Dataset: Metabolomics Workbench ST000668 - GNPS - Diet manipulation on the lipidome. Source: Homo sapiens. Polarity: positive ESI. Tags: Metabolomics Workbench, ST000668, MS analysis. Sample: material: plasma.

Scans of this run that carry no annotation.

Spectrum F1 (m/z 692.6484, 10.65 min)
370.3550 <100> 369.3517 <97> 371.3586 <62> 666.6157 <12> 161.1318 <3>
147.1169 <3> 243.2104 <2> 675.5974 <2>

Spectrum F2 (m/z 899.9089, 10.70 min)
602.5146 <100> 600.5140 <52> 882.8314 <40> 601.5220 <38> 600.6136 <38>
578.5215 <33> 882.7437 <24> 599.5210 <23> 882.7786 <19> 602.6384 <16>
600.4982 <16> 599.4861 <11> 577.5104 <11> 604.5363 <9> 603.5350 <9>
313.2763 <8> 579.5482 <7> 264.2379 <6> 184.0739 <5> 269.2287 <4>
252.2660 <4> 175.1515 <4> 203.1828 <3> 577.5386 <2> 123.1157 <2>

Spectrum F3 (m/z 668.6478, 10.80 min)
370.3557 <100> 371.3592 <69> 369.3520 <40> 649.5882 <4> 161.1324 <2>

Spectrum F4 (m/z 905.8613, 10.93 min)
606.5536 <100> 604.5386 <66> 605.5505 <63> 603.5345 <40> 632.5685 <9>
608.5674 <6> 578.5211 <6> 631.5651 <5> 607.5649 <4> 577.5167 <4>
888.8046 <4> 902.9304 <2>

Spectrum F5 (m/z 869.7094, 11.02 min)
581.5406 <100> 582.5433 <75> 580.5370 <51> 579.5328 <10>

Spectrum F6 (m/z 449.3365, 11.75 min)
59.0626 <100> 449.3409 <81>

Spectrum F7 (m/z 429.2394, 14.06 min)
429.2393 <100> 383.3268 <25> 165.0903 <12> 371.1639 <3> 88.1133 <2>
343.0217 <2> 128.9521 <1> 342.9590 <1>

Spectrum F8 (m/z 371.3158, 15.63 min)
59.0619 <100> 284.1926 <41> 268.2645 <27> 147.0642 <26> 354.3444 <20>
284.1668 <18> 311.1230 <14> 88.1116 <8>

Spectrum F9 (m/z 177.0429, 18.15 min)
149.0224 <100> 98.9763 <48> 140.1223 <42> 134.9949 <41> 119.0909 <39>
56.9654 <30> 134.0954 <15> 116.9845 <14> 56.9743 <13> 54.9903 <10>
71.9563 <8> 118.0873 <5>

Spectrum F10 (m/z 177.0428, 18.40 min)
177.0447 <100> 149.0228 <97> 98.9735 <96> 56.9669 <60> 134.9984 <56>
116.9862 <38> 160.0968 <32> 118.0883 <23> 161.1076 <21> 148.1124 <20>
134.0951 <19> 121.0790 <18> 175.0586 <17> 147.0891 <15> 145.0971 <15>
119.0873 <14> 153.9801 <10> 142.0860 <10> 133.0717 <10> 121.0293 <9>
159.0786 <5> 158.0106 <5> 129.0654 <5> 121.1015 <5> 115.0579 <4>
71.9508 <4>
